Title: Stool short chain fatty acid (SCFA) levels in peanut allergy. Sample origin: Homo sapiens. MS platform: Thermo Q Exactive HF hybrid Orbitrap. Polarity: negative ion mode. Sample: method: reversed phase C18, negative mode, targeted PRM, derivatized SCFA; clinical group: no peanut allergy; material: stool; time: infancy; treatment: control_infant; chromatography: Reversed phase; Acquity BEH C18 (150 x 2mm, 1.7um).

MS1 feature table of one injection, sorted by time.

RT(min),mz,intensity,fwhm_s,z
7.60,209.8332,4.1e3,27,-
7.60,396.1312,4.7e3,2,-
7.61,285.0404,1.8e4,2,-
7.61,235.8628,8.3e3,2,-
7.61,376.1674,6.4e3,2,-
7.61,439.1007,4.7e3,2,-
7.61,390.8743,3.8e3,32,-
7.61,166.9424,3.8e3,15,-
7.62,316.8871,3.8e3,5,-
7.63,235.9903,9.7e3,4,-
7.63,174.9964,6.9e3,4,-
7.63,181.0156,5.3e3,5,-
7.64,196.9433,3.9e3,3,-
7.65,160.9818,4.1e3,14,-
7.66,365.8888,6.4e3,8,-
7.66,240.0445,3.8e3,3,-
7.66,319.8876,4.1e3,12,-
7.67,334.0656,4.8e3,3,-
7.67,391.8968,4.0e3,16,-
7.67,189.1125,4.0e3,17,-
7.67,173.1175,4.1e3,4,-
7.68,182.9878,1.1e4,54,-
7.68,332.9320,4.5e3,35,-
7.68,377.8437,4.4e3,28,-
7.69,157.8711,6.1e3,7,-
7.69,438.8738,5.0e3,62,-
7.70,235.9905,9.6e3,4,-
7.70,174.9965,7.0e3,4,-
7.70,181.0157,5.2e3,4,-
7.70,289.0929,4.0e3,14,-
7.70,390.8919,3.8e3,4,-
7.70,207.0505,3.7e3,4,-
7.70,179.0341,8.5e3,28,-
7.70,218.9698,4.4e3,29,-
7.70,237.9073,3.7e3,17,-
7.71,236.0958,4.0e3,4,-
7.71,469.9128,5.3e3,41,-
7.71,489.8709,4.9e3,34,-
7.71,322.8930,4.2e3,11,-
7.71,298.1563,3.8e3,2,-
7.72,385.1691,1.4e4,3,1
7.72,169.8327,9.9e3,41,-
7.72,235.8613,9.3e3,2,-
7.72,296.9814,5.0e3,48,-
7.72,354.8957,4.6e3,7,-
7.73,320.9035,6.1e3,64,-
7.73,390.9014,3.8e3,6,-
7.73,228.9937,1.1e4,39,-
7.73,235.9904,8.6e3,3,-
7.73,181.0156,5.2e3,2,-
7.73,393.8494,4.1e3,23,-
7.73,324.8820,4.0e3,19,-
7.74,222.0516,1.7e4,5,-
7.74,336.0449,8.9e3,5,-
7.74,174.9965,7.2e3,3,-
7.74,158.8921,5.0e3,29,-
7.74,156.9148,3.8e3,11,-
7.75,261.8509,1.8e4,67,-
7.75,189.9204,7.8e3,64,-
7.75,377.8669,4.1e3,18,-
7.75,222.9832,4.0e3,25,-
7.75,287.0443,1.6e4,3,-
7.75,241.0385,1.2e4,3,-
7.75,223.0279,9.2e3,3,-
7.75,207.8776,4.3e3,28,-
7.75,307.8748,3.8e3,13,-
7.75,311.1500,3.8e3,4,-
7.75,286.9697,3.7e3,10,-
7.76,224.9126,3.8e3,8,-
7.76,300.0625,1.7e4,3,-
7.76,266.0782,1.4e4,4,-
7.76,420.2141,7.2e3,3,-
7.76,254.9055,5.3e3,63,-
7.76,297.0801,4.6e3,15,-
7.76,154.8975,4.4e3,58,-
7.77,334.0656,1.4e4,4,-
7.77,283.0683,4.8e3,2,-
7.77,376.1625,4.1e3,3,-
7.77,191.9308,4.0e3,2,-
7.77,342.9475,4.1e3,38,-
7.77,257.8190,3.9e3,16,-
7.78,363.8694,5.4e3,64,-
7.78,263.8892,3.9e3,2,-
7.78,300.9021,1.8e4,67,-
7.78,235.9901,9.2e3,4,-
7.78,314.8506,4.8e3,22,-
7.78,389.8913,4.1e3,37,-
7.79,174.9963,7.0e3,4,-
7.79,354.0943,4.5e3,2,-
7.79,318.9521,3.7e3,4,-
7.79,386.8623,3.8e3,37,-
7.80,301.9181,1.4e4,67,-
7.80,171.1018,7.3e3,33,-
7.80,193.0499,3.9e3,4,-
7.80,171.8311,4.5e3,23,-
7.81,272.0678,7.7e3,3,-
7.81,242.8743,4.3e3,6,-
7.81,301.9343,4.2e3,4,-
7.81,244.8879,4.2e3,24,-
7.81,208.9603,3.7e3,10,-
7.81,213.1127,4.0e3,13,-
7.82,388.1515,5.4e3,2,-
7.82,333.9132,4.6e3,3,-
7.83,185.9681,6.6e3,3,-
7.83,184.8950,4.1e3,9,-
7.83,387.1145,4.1e3,9,-
7.83,193.9315,5.2e3,64,-
7.84,416.1750,1.3e4,2,-
7.84,284.0710,1.1e4,3,-
7.84,426.1534,6.6e3,3,-
7.84,264.9092,4.3e3,34,-
7.84,338.1588,4.1e3,1,-
7.84,301.1756,5.6e3,3,-
7.85,235.8629,7.1e3,2,-
7.85,366.0917,5.4e3,3,-
7.85,174.9151,5.1e3,1,-
7.85,285.9268,3.9e3,5,-
7.85,213.9105,3.7e3,3,-
7.86,321.1203,1.5e4,3,1
7.86,341.1427,6.5e3,14,-
7.86,261.8923,5.3e3,9,-
7.86,423.1134,5.1e3,2,-
7.86,357.0970,4.1e3,2,-
7.86,267.8868,4.0e3,13,-
7.86,235.9903,9.3e3,3,-
7.86,196.9212,8.5e3,65,-
7.86,174.9964,7.3e3,4,-
7.86,181.0156,5.3e3,8,-
7.86,367.1259,4.8e3,2,-
7.86,207.9839,4.7e3,42,-
7.86,248.8869,4.4e3,14,-
7.86,174.9256,4.3e3,7,-
7.87,265.9105,2.4e4,66,-
7.87,157.8714,6.3e3,11,-
7.87,280.8982,6.2e3,35,-
7.87,294.9816,5.9e3,3,-
7.87,329.1064,5.7e3,8,-
7.87,334.0682,5.4e3,2,-
7.87,357.1377,1.1e4,14,-
7.87,182.9208,6.0e3,22,-
7.88,235.8614,9.4e3,2,-
7.88,304.9174,7.6e3,53,-
7.88,179.0706,5.3e3,22,-
7.88,157.8711,7.0e3,4,-
7.88,287.9125,4.4e3,33,-
7.88,276.9220,3.8e3,5,-
7.89,388.8784,4.9e3,15,-
7.89,167.8358,1.2e4,40,-
7.89,226.9970,1.1e4,66,-
7.90,296.1078,2.6e4,3,1
7.90,308.1444,7.0e3,2,-
7.90,286.0792,4.6e3,2,-
7.90,313.0982,4.6e3,3,-
7.90,324.9425,4.0e3,7,-
7.90,387.1146,3.9e3,8,-
7.90,280.0938,2.2e4,3,1
7.90,174.9962,6.6e3,4,-
7.90,235.9899,9.3e3,4,-
7.90,193.9260,4.5e3,35,-
7.90,180.0407,4.4e3,10,-
7.91,202.1160,9.3e3,8,-
7.91,257.1394,6.4e3,22,-
7.91,314.8739,5.1e3,63,-
7.92,327.1271,1.2e4,10,-
7.92,293.0893,9.4e3,3,-
7.92,311.8334,4.5e3,39,-
7.92,169.0497,3.8e3,13,-
7.93,247.0835,9.8e3,3,-
7.93,361.0766,9.1e3,3,-
7.93,208.9604,4.1e3,7,-
7.93,223.0947,1.3e4,8,-
7.93,168.0293,4.8e3,23,-
7.94,320.8908,1.2e4,38,-
7.94,344.1618,3.8e3,10,-
7.95,357.1742,6.1e3,12,-
7.95,157.8714,7.1e3,4,-
7.95,328.9476,4.6e3,3,-
7.95,154.9318,4.4e3,41,-
7.95,164.8946,4.3e3,10,-
7.95,274.9602,4.2e3,15,-
7.95,255.8219,3.7e3,5,-
7.96,173.9955,1.7e4,4,-
7.96,223.0912,1.5e4,3,-
7.96,184.0243,1.1e4,4,-
7.96,206.0066,1.1e4,3,-
7.96,235.9900,9.1e3,3,-
7.96,174.9962,6.7e3,3,-
7.96,242.0335,4.5e3,3,-
7.96,338.0089,4.2e3,2,-
7.96,266.9477,3.7e3,2,-
7.96,175.9925,7.0e3,3,-
7.96,469.2807,6.5e3,2,-
7.96,181.0151,4.9e3,3,-
7.97,266.1146,7.9e3,3,-
7.97,375.8439,4.1e3,27,-
7.97,242.8744,4.4e3,12,-
7.98,316.1975,7.5e3,2,-
7.98,334.0657,5.0e3,3,-
7.98,316.9629,4.3e3,2,-
7.99,326.1876,6.8e3,24,-
7.99,339.1998,5.7e3,26,-
7.99,183.9124,5.2e3,44,-
8.00,312.1720,6.7e3,18,-
8.00,161.8931,3.8e3,7,-
8.00,253.0691,6.3e3,3,-
8.00,196.8846,4.4e3,36,-
8.00,413.2005,4.3e3,2,-
8.01,185.0811,2.2e4,4,-
8.01,383.1534,4.7e3,3,-
8.01,307.8748,3.7e3,4,-
8.01,157.8714,7.2e3,4,-
8.01,160.9345,4.5e3,26,-
8.02,299.0957,6.3e3,4,-
8.02,374.9064,2.0e4,136,-
8.02,201.9055,8.2e3,49,-
8.02,213.1127,4.4e3,11,-
8.03,414.0920,9.1e3,3,-
8.03,234.9339,5.3e3,62,-
8.03,214.8788,4.5e3,8,-
8.03,295.8816,4.1e3,30,-
8.03,346.1044,1.0e4,2,-
8.03,235.8625,9.5e3,2,-
8.03,292.9867,6.6e3,37,-
8.03,163.0391,5.0e3,4,-
8.03,180.8122,4.6e3,4,-
8.04,325.0032,1.9e4,1,-
8.04,308.9161,1.5e4,66,-
8.04,442.8939,1.3e4,68,-
8.04,336.0758,9.2e3,2,-
8.05,232.7633,1.4e4,2,-
8.05,235.9903,1.1e4,4,-
8.05,355.1585,6.8e3,3,-
8.05,261.1580,2.1e4,2,-
8.05,283.9131,1.7e4,66,-
8.05,464.8782,9.8e3,3,-
8.06,196.9463,2.0e4,66,-
8.06,400.9092,1.5e4,1,-
8.07,264.0780,2.6e4,5,-
8.07,357.1860,2.4e4,5,-
8.07,394.8910,1.1e4,3,-
8.08,343.1584,2.4e4,13,-
8.08,178.8144,2.3e4,3,-
8.08,225.5721,2.1e4,2,-
8.08,317.9511,1.5e4,5,-
8.08,366.0348,2.0e4,4,-
8.08,335.0327,1.8e4,4,-
8.08,176.9595,1.4e4,5,-
8.09,317.0034,2.2e4,5,-
8.09,349.9719,2.0e4,5,-
8.10,396.8909,2.3e4,21,-
8.10,427.9881,1.9e4,5,-
8.10,223.0855,1.8e4,2,-
8.10,260.0773,2.2e4,4,-
8.10,395.0196,2.1e4,5,-
8.11,268.0938,1.6e4,2,-
8.11,301.9180,1.5e4,3,-
8.12,239.1223,1.5e4,4,-
8.12,272.8988,1.4e4,4,-
8.12,252.9964,9.5e3,3,-
8.12,265.8896,8.9e3,3,-
8.12,174.9958,7.0e3,2,-
8.13,198.9221,1.4e4,3,-
8.13,308.1251,1.3e4,2,-
8.13,280.0937,1.0e4,3,-
8.13,154.9729,6.1e3,2,-
8.13,327.9738,1.7e4,3,-
8.13,209.9262,1.5e4,5,-
8.13,241.8916,1.4e4,2,-
8.13,235.9891,9.5e3,2,-
8.13,339.1998,7.2e3,3,-
8.13,151.0390,5.4e3,2,-
8.13,211.0969,4.7e3,1,-
8.13,181.0149,4.5e3,2,-
8.13,361.8722,1.3e4,4,-
8.13,420.8411,1.2e4,4,-
8.13,199.9356,8.0e3,2,-
8.13,433.8716,7.9e3,2,-
8.13,240.9105,7.4e3,1,-
8.13,190.8877,7.1e3,3,-
8.13,179.0341,6.3e3,2,-
8.13,320.9037,5.9e3,2,-
8.13,189.9204,5.5e3,3,-
8.13,230.8996,4.8e3,2,-
8.14,159.0653,1.2e4,3,-
8.14,227.0920,1.1e4,3,-
8.14,176.8164,1.1e4,4,-
8.14,162.0187,1.1e4,4,-
8.14,217.8653,8.2e3,3,-
8.14,322.8867,6.0e3,2,-
8.14,207.8773,5.0e3,3,-
8.14,350.8582,4.5e3,2,-
8.14,349.9373,2.5e4,5,-
8.14,265.9104,1.7e4,4,-
8.14,185.0811,6.0e3,2,-
8.14,156.0656,5.8e3,2,-
8.14,188.8868,5.7e3,2,-
8.15,265.1089,1.3e4,3,-
8.15,182.9877,7.7e3,3,-
8.15,309.8564,7.7e3,2,-
8.15,267.9087,7.5e3,2,-
8.15,187.9410,7.3e3,2,-
8.15,213.1127,4.8e3,2,-
8.15,343.1252,1.9e4,2,-
8.15,252.0124,1.4e4,4,-
8.15,256.0560,1.4e4,2,-
8.15,241.8823,1.2e4,3,-
8.15,174.9141,8.1e3,4,-
8.15,356.8307,7.5e3,2,-
8.15,176.8833,6.9e3,2,-
8.15,376.9035,6.6e3,2,-
8.15,311.8335,5.3e3,2,-
8.15,160.9145,4.7e3,2,-
8.16,200.9190,9.9e3,3,-
8.16,312.1720,9.7e3,2,-
8.16,488.8285,8.7e3,2,-
8.16,291.8836,7.8e3,2,-
8.16,433.8367,7.1e3,2,-
8.16,462.8789,5.8e3,2,-
8.16,225.0657,1.9e4,1,-
8.16,212.8814,1.7e4,11,-
8.16,180.8989,1.0e4,4,-
8.16,201.9319,6.1e3,3,-
8.16,357.1742,5.7e3,2,-
8.16,156.9242,4.8e3,2,-
8.17,232.9345,2.2e4,4,-
8.17,290.0371,2.2e4,2,-
8.17,228.1251,1.6e4,3,-
8.17,230.7659,1.5e4,4,-
8.17,292.0343,1.2e4,2,-
8.17,327.9211,7.4e3,4,-
8.17,304.9137,2.1e4,4,-
8.17,199.8989,1.0e4,3,-
8.17,224.8972,1.0e4,1,-
8.17,469.9126,1.4e4,2,-
8.17,324.0874,1.1e4,2,-
8.18,317.0033,2.5e4,5,-
8.18,357.1860,2.3e4,4,-
8.18,326.1876,1.2e4,3,-
8.18,361.9977,2.1e4,5,-
8.18,326.9033,1.7e4,6,-
8.18,211.1275,1.5e4,3,-
8.19,225.5718,2.0e4,3,-
8.19,368.0342,1.9e4,5,-
8.19,361.0821,1.9e4,5,-
8.19,436.0215,1.7e4,5,-
8.19,372.9019,1.4e4,2,-
8.19,366.0348,1.3e4,3,-
8.19,395.0197,2.2e4,5,-
8.19,325.0320,1.5e4,5,-
8.19,254.9167,1.5e4,5,-
8.19,283.9131,1.5e4,28,-
8.19,173.0810,1.4e4,29,-
8.20,324.9986,2.2e4,5,-
8.20,335.0327,2.1e4,4,-
8.20,322.9135,1.8e4,3,-
8.20,154.9226,1.8e4,11,-
8.20,318.9995,1.5e4,3,-
8.20,484.1794,1.3e4,3,-
8.21,313.1233,2.5e4,5,-
8.21,362.9409,2.3e4,3,-
8.21,400.0141,2.3e4,5,-
8.21,178.8144,2.3e4,3,-
8.21,327.0009,2.2e4,5,-
8.21,471.0880,1.8e4,4,-
8.21,338.0937,1.8e4,6,-
8.21,427.9880,1.7e4,5,-
8.21,330.8991,1.6e4,32,-
8.22,252.9161,2.4e4,67,-
8.22,223.0853,2.4e4,3,-
8.22,317.9511,1.4e4,2,-
8.22,318.9789,1.4e4,4,-
8.22,355.1586,1.2e4,2,-
8.22,176.8164,1.1e4,23,-
8.23,434.9980,1.4e4,2,-
8.23,290.0758,1.3e4,3,-
8.23,182.9765,1.4e4,4,-
8.23,182.9876,7.3e3,2,-
8.24,230.7659,1.4e4,2,-
8.24,154.9177,1.3e4,3,-
8.24,356.0783,9.1e3,2,-
8.24,407.2802,2.3e4,2,-
8.24,320.9767,1.4e4,3,-
8.24,228.9631,9.3e3,18,-
8.24,287.9055,8.6e3,22,-
8.24,216.9367,7.0e3,27,-
8.25,196.9405,8.9e3,32,-
8.25,234.7611,8.9e3,3,-
8.25,176.9512,7.7e3,61,-
8.25,219.9497,5.4e3,6,-
8.25,154.9272,1.3e4,26,-
8.25,322.8867,8.4e3,60,-
8.25,174.9138,7.7e3,3,-
8.25,255.9217,7.0e3,18,-
8.25,297.9005,6.8e3,27,-
8.25,359.8710,6.7e3,59,-
8.25,181.9463,6.3e3,6,-
8.25,210.9830,6.0e3,3,-
8.25,196.9462,1.3e4,4,-
8.25,187.9410,8.1e3,5,-
8.25,240.9105,7.0e3,20,-
